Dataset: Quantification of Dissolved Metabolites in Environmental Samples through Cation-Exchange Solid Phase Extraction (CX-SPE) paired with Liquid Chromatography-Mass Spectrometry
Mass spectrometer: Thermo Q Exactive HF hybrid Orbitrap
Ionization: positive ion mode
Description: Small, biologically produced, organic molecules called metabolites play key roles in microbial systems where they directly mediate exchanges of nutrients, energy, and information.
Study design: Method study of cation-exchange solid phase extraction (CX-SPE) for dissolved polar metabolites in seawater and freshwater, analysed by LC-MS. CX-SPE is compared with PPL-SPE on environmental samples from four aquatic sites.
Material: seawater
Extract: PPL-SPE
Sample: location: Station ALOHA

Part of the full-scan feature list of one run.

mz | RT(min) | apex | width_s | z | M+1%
140.143 | 0.26 | 2.3e4 | 18 | - | -
113.060 | 0.26 | 2.0e4 | 9 | - | -
149.060 | 0.26 | 1.9e4 | 14 | - | -
89.108 | 0.27 | 1.1e5 | 78 | - | -
234.185 | 0.27 | 2.1e4 | 69 | - | -
165.139 | 0.27 | 1.9e4 | 8 | - | -
181.109 | 0.27 | 1.8e4 | 12 | - | -
240.142 | 0.29 | 2.0e4 | 9 | - | -
215.103 | 0.29 | 1.7e4 | 11 | - | -
302.138 | 0.31 | 3.6e4 | 33 | - | -
126.086 | 0.31 | 3.2e4 | 80 | - | -
134.097 | 0.31 | 3.2e4 | 58 | - | -
198.185 | 0.31 | 2.5e4 | 11 | - | -
252.025 | 0.31 | 2.4e4 | 42 | - | -
192.138 | 0.31 | 2.3e4 | 58 | - | -
141.066 | 0.31 | 2.3e4 | 40 | - | -
170.118 | 0.31 | 2.3e4 | 73 | - | -
156.102 | 0.31 | 2.2e4 | 17 | - | -
91.051 | 0.32 | 1.1e5 | 78 | - | -
492.324 | 0.32 | 6.5e4 | 103 | 1 | 28
256.059 | 0.32 | 6.3e4 | 73 | - | -
144.928 | 0.32 | 5.1e4 | 49 | - | -
135.102 | 0.32 | 2.5e4 | 54 | - | -
227.659 | 0.32 | 1.8e4 | 7 | - | -
261.160 | 0.32 | 1.7e4 | 7 | - | -
115.076 | 0.32 | 1.7e4 | 6 | - | -
88.113 | 0.34 | 1.1e5 | 89 | - | -
294.952 | 0.34 | 6.2e4 | 77 | - | -
227.139 | 0.34 | 2.8e4 | 83 | - | -
130.065 | 0.34 | 2.6e4 | 55 | - | -
318.300 | 0.34 | 2.2e4 | 75 | - | -
371.327 | 0.34 | 2.1e4 | 16 | - | -
204.124 | 0.34 | 2.1e4 | 8 | - | -
302.244 | 0.36 | 4.8e4 | 84 | - | -
467.147 | 0.36 | 3.3e4 | 73 | - | -
245.079 | 0.36 | 2.5e4 | 78 | - | -
357.967 | 0.36 | 1.9e4 | 13 | - | -
150.091 | 0.36 | 1.8e4 | 22 | - | -
251.223 | 0.36 | 1.7e4 | 8 | - | -
217.107 | 0.36 | 1.6e4 | 4 | - | -
108.081 | 0.37 | 4.3e4 | 30 | - | -
314.018 | 0.37 | 2.6e4 | 71 | - | -
164.093 | 0.37 | 1.7e4 | 7 | - | -
137.071 | 0.39 | 2.6e4 | 79 | - | -
166.975 | 0.40 | 8.2e4 | 82 | - | -
136.076 | 0.40 | 2.7e4 | 85 | - | -
195.088 | 0.40 | 2.5e4 | 23 | - | -
251.985 | 0.40 | 1.9e4 | 34 | - | -
410.375 | 0.40 | 1.9e4 | 7 | - | -
106.065 | 0.40 | 1.6e4 | 6 | - | -
163.123 | 0.40 | 1.6e4 | 9 | - | -
89.060 | 0.42 | 2.2e4 | 76 | - | -
369.101 | 0.42 | 2.1e4 | 13 | - | -
155.118 | 0.42 | 1.9e4 | 18 | - | -
107.967 | 0.42 | 1.8e4 | 15 | - | -
533.350 | 0.42 | 1.7e4 | 9 | - | -
170.129 | 0.44 | 2.2e4 | 22 | - | -
80.948 | 0.45 | 6.2e4 | 84 | - | -
65.027 | 0.45 | 5.7e4 | 94 | - | -
461.139 | 0.45 | 2.0e4 | 8 | - | -
153.066 | 0.45 | 1.7e4 | 11 | - | -
82.946 | 0.47 | 2.3e4 | 76 | - | -
261.121 | 0.47 | 2.0e4 | 6 | - | -
78.956 | 0.48 | 3.0e4 | 54 | - | -
164.067 | 0.48 | 2.1e4 | 42 | - | -
174.113 | 0.48 | 2.1e4 | 12 | - | -
399.972 | 0.50 | 2.5e4 | 77 | - | -
505.121 | 0.50 | 2.2e4 | 10 | - | -
257.165 | 0.50 | 1.7e4 | 10 | - | -
113.060 | 0.51 | 1.9e4 | 7 | - | -
199.049 | 0.51 | 1.7e4 | 7 | - | -
331.202 | 0.53 | 2.4e4 | 58 | - | -
310.311 | 0.53 | 2.0e4 | 13 | - | -
578.274 | 0.53 | 2.0e4 | 37 | - | -
228.215 | 0.53 | 1.6e4 | 15 | - | -
240.233 | 0.53 | 1.6e4 | 10 | - | -
88.059 | 0.55 | 2.2e4 | 18 | - | -
227.183 | 0.55 | 2.2e4 | 40 | - | -
421.233 | 0.55 | 1.9e4 | 10 | - | -
590.064 | 0.56 | 4.8e4 | 62 | - | -
114.055 | 0.56 | 1.8e4 | 25 | - | -
354.337 | 0.56 | 1.8e4 | 13 | - | -
149.117 | 0.56 | 1.8e4 | 5 | - | -
158.097 | 0.58 | 3.4e4 | 65 | - | -
73.065 | 0.58 | 3.0e4 | 58 | - | -
656.253 | 0.58 | 2.1e4 | 13 | - | -
111.081 | 0.58 | 1.9e4 | 18 | - | -
357.967 | 0.58 | 1.9e4 | 8 | - | -
352.260 | 0.58 | 1.8e4 | 10 | - | -
176.118 | 0.58 | 1.7e4 | 10 | - | -
126.077 | 0.59 | 3.7e4 | 17 | - | -
407.050 | 0.59 | 3.2e4 | 84 | - | -
506.040 | 0.59 | 2.7e4 | 69 | - | -
215.077 | 0.59 | 1.7e4 | 21 | - | -
281.150 | 0.59 | 1.6e4 | 7 | - | -
202.217 | 0.59 | 1.6e4 | 7 | - | -
372.961 | 0.61 | 2.5e4 | 75 | - | -
177.113 | 0.61 | 2.3e4 | 62 | - | -
352.321 | 0.61 | 2.2e4 | 16 | - | -
155.082 | 0.61 | 1.7e4 | 12 | - | -
